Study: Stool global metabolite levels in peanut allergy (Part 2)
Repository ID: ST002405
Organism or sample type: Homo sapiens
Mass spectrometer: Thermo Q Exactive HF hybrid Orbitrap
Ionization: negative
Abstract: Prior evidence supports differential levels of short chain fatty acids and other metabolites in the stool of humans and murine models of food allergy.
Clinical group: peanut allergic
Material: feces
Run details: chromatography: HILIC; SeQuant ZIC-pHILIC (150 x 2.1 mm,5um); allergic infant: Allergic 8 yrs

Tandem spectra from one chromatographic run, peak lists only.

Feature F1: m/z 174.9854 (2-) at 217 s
      m/e Rel. Int.
===================
  68.9947        60
 112.9847       100

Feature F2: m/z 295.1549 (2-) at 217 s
      m/e Rel. Int.
===================
  95.0366         8
  97.0158         5
 120.0810        20
 123.0680         5
 124.0760        84
 164.0714         5
 245.1663        11
 253.1714         7
 257.1663        64
 289.1566        50
 295.1572       100
 378.2542         6
 422.2458        15
 466.2364        11

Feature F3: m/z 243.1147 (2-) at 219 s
      m/e Rel. Int.
===================
  79.9563         2
  95.9513         1
  96.9591        20
 243.1150       100
 345.1368         1
 389.2689         1
 427.2114         1

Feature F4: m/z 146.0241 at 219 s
      m/e Rel. Int.
===================
 146.0241       100

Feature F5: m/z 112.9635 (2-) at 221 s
      m/e Rel. Int.
===================
  68.9947       100

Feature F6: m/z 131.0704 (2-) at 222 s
      m/e Rel. Int.
===================
  69.0335         4
  85.0649        89
 131.0706       100

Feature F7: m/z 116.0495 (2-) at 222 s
      m/e Rel. Int.
===================
 116.0497       100
 116.0786        13

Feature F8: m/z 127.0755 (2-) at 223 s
      m/e Rel. Int.
===================
  83.7474         1
 127.0757       100

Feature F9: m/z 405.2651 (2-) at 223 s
      m/e Rel. Int.
===================
  69.0333         1
 123.0808         2
 287.2037         1
 405.2657       100

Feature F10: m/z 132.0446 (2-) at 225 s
      m/e Rel. Int.
===================
  85.0649         1
  86.0683         5
 132.0448       100

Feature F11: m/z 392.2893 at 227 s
      m/e Rel. Int.
===================
 392.2899       100

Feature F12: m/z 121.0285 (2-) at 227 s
      m/e Rel. Int.
===================
  91.0174         1
  92.0259         2
  93.0336         2
  95.0123         1
 108.0209         2
 121.0287       100

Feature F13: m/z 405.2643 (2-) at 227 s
      m/e Rel. Int.
===================
 123.0805         1
 405.2656       100

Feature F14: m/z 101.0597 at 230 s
      m/e Rel. Int.
===================
  83.9663         1
 101.0599       100

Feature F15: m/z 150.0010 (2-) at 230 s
      m/e Rel. Int.
===================
 108.0441         1
 122.0055         1
 150.0013       100

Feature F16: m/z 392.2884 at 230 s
      m/e Rel. Int.
===================
 392.2899       100

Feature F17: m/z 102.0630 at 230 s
      m/e Rel. Int.
===================
  70.8959         1
  77.0717         1
  77.9489         1
 102.0632       100

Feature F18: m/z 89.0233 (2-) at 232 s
      m/e Rel. Int.
===================
  66.9283         1
  66.9330         1
  70.3784         1
  71.0128         2
  80.2373         1
  83.9143         1
  86.3727         1
  87.0077         1
  89.0234       100
 107.8930         2

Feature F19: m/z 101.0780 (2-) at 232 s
      m/e Rel. Int.
===================
  76.5324       100
  76.5794       100
  83.7061        99

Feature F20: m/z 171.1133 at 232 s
      m/e Rel. Int.
===================
  58.0288       100
 112.0758        11
 129.1024        38
 171.1143        43

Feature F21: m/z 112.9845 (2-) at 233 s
      m/e Rel. Int.
===================
  68.9948       100
 112.9847         6

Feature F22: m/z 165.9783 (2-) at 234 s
      m/e Rel. Int.
===================
  57.9746        11
  72.9920         1
  79.9563         3
 102.0340         2
 120.0528         2
 134.0062        20
 148.0478         8
 165.9787       100

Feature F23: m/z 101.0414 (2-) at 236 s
      m/e Rel. Int.
===================
 101.0599       100

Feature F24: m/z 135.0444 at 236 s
      m/e Rel. Int.
===================
  55.9776        17
  58.9323        25
  58.9354        18
  77.9377        22
  91.0538        72
 107.8732        25
 135.0441       100

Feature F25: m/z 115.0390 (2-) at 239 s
      m/e Rel. Int.
===================
  54.1320        23
  58.9430        17
  73.1265        19
  76.4496        21
  76.5378        19
  79.9069        19
  79.9843        20
  83.4514        20
  83.5563        18
  83.6570        22
 100.9610        18
 107.8905        26
 115.0389       100
 134.0745        17

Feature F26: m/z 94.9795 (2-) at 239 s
      m/e Rel. Int.
===================
  76.9691       100
  94.9797        40

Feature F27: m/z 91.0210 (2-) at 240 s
      m/e Rel. Int.
===================
  59.9662        10
  74.9898       100
  75.9611         5
  91.0211        17
  93.0004        72

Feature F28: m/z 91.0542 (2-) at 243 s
      m/e Rel. Int.
===================
  59.9663        10
  74.9898       100
  75.9611         4
  93.0004        68

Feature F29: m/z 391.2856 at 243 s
      m/e Rel. Int.
===================
 300.3284         1
 343.2653         1
 391.2863       100

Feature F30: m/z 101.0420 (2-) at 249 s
      m/e Rel. Int.
===================
 101.0599       100

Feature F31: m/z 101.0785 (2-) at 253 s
      m/e Rel. Int.
===================
  70.6969        80
  76.6696        96
  76.6909       100
  80.1586        89
  83.7941        86
  83.8179        83
  83.8939        87
  87.7604        84
 107.8776        81

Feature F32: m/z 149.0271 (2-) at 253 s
      m/e Rel. Int.
===================
  73.9788         4
  75.6539         4
  77.1211         6
  77.3128         5
  77.3961         4
  86.3625         5
  97.2217         4
 100.8352         4
 101.0229        21
 133.7578         9
 149.0272       100
 156.0140         8
 159.0668         5

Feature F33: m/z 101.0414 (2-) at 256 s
      m/e Rel. Int.
===================
 101.0599       100

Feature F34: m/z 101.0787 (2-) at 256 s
      m/e Rel. Int.
===================
  77.1002        88
  77.2762        72
  77.9393       100
  84.2870        69

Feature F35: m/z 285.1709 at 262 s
      m/e Rel. Int.
===================
 285.0959         4
 285.1715       100

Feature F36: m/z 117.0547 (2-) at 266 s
      m/e Rel. Int.
===================
  71.0492        79
 117.0548       100

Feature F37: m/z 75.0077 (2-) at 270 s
      m/e Rel. Int.
===================
  59.9662        43
  67.8798         6
  70.7425         6
  75.0078       100
  77.0237         9
  77.0289         8
  77.0342         8
  80.4855         7
  80.4907         7
  84.1862         7
  84.1917         7
  88.1480         7
  92.4101         5
  93.0004        30

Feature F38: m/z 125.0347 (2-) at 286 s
      m/e Rel. Int.
===================
  54.1273         2
  69.8146         2
  72.8152         2
  72.9518         2
  76.0123         2
  77.9430         2
  83.0784         3
  83.1099         2
  83.1937         2
  83.2164         2
  87.0172         2
  95.7072         2
  95.7568         2
 125.0349       100

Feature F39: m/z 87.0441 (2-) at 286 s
      m/e Rel. Int.
===================
  54.1248         2
  66.6625         1
  73.4396         2
  76.6168         2
  77.9410         2
  87.0442       100
  91.8998         2
  92.1732         2
  96.6965         2

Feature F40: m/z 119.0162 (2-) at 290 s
      m/e Rel. Int.
===================
  73.8637        69
  76.8802        70
  77.0526        82
  77.1110        72
  77.1356        76
  80.5773        75
  80.6040        78
  84.1795       100
  84.2162        78
  84.2829        86
  96.2231        74
  97.0733        83
 107.8757        76
 133.8711        70

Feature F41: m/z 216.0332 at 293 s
      m/e Rel. Int.
===================
  79.9564        22
  80.9642        31
 136.0396         3
 200.0025         3
 201.0101        62
 216.0338       100

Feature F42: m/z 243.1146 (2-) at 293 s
      m/e Rel. Int.
===================
  59.0124         1
  79.9563         2
  96.9592        17
 243.1153       100
 345.1379         1

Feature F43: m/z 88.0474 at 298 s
      m/e Rel. Int.
===================
  50.9959         1
  58.9361         1
  73.9031         1
  73.9164         1
  77.9421         1
  88.0475       100

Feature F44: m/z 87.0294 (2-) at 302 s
      m/e Rel. Int.
===================
  87.0442       100

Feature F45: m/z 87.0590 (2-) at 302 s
      m/e Rel. Int.
===================
  87.0442       100

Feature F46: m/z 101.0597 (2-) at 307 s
      m/e Rel. Int.
===================
  56.9947         7
  60.9918         5
  70.2870         1
  74.0177         1
  77.9419         1
  80.5764         1
  84.2780         1
  84.4642         1
  86.3599         1
  87.9365         1
 101.0599       100
 107.1471         1
 107.2015         1
 107.8770         1

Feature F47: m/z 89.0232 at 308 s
      m/e Rel. Int.
===================
  58.9370         1
  71.0122         2
  74.0181         1
  77.9422         2
  89.0235       100

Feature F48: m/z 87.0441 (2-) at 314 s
      m/e Rel. Int.
===================
  77.9383         1
  80.0069         1
  83.6870         1
  87.0442       100
  96.2205         1

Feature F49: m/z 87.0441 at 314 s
      m/e Rel. Int.
===================
  83.8941         1
  83.9869         1
  87.0442       100

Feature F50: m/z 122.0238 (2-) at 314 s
      m/e Rel. Int.
===================
  51.6838         3
  54.1223         3
  70.6920         4
  74.0689         5
  77.3267         4
  78.0340        24
  84.5993         4
  86.3579         4
  92.3937         3
  94.0283         5
  96.2159         5
 107.8717         5
 122.0239       100
 133.8303         6

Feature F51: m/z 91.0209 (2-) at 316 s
      m/e Rel. Int.
===================
  59.9662        10
  74.9898       100
  91.0211        17
  93.0004        70

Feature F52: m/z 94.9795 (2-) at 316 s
      m/e Rel. Int.
===================
  76.9690       100
  94.9796        42

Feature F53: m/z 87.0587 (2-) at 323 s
      m/e Rel. Int.
===================
  77.2436        79
  80.7141       100

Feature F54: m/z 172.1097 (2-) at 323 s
      m/e Rel. Int.
===================
  58.9339         1
  70.6951         1
  77.1742         1
  77.3430         1
  80.8214         1
  85.0282         1
  88.4476         1
 107.8743         1
 133.8190         1
 163.1046         1
 172.1101       100
 184.4158         1
 257.1778         5
 271.1915         1

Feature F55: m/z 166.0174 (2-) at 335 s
      m/e Rel. Int.
===================
  79.9563        46
  80.9642         3
 120.0527         4
 122.0686         5
 166.0175       100

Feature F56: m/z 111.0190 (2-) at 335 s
      m/e Rel. Int.
===================
  58.9329         2
  70.5911         1
  73.7253         2
  77.0071         2
  81.0448         2
  83.9876         2
  84.0861         2
  84.1233         3
  84.5459         2
  87.9463         1
  96.2196         2
  97.0050         2
 107.8740         2
 111.0191       100

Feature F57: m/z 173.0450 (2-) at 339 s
      m/e Rel. Int.
===================
  57.0333         3
  59.0128         6
  73.0285         6
  80.8533         1
  83.0491         2
  85.0284         8
  87.0078         6
 111.0442        12
 129.0550        22
 133.9570         2
 155.0346        17
 156.2494         2
 173.0452       100
 184.4824         1

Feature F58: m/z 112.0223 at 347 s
      m/e Rel. Int.
===================
  65.1764         1
  77.5573         1
  84.5006         2
  84.7458         1
  86.3728         1
  88.4550         2
 107.8809         1
 112.0227       100

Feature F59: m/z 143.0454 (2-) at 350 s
      m/e Rel. Int.
===================
  70.0287         2
  70.7017         2
  73.4375         2
  77.9499         2
  79.9691         2
  83.7743         2
  96.2323         2
  98.0236        12
 106.3979         2
 107.8886         2
 111.0190         6
 113.0346        10
 134.1310         2
 143.0455       100

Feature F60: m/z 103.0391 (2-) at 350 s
      m/e Rel. Int.
===================
  57.0335        71
  58.9389         3
  63.5038         3
  70.6997         3
  80.0227         4
  83.6070         4
  83.6992         3
  91.8140         3
 103.0391       100
 121.7944         3
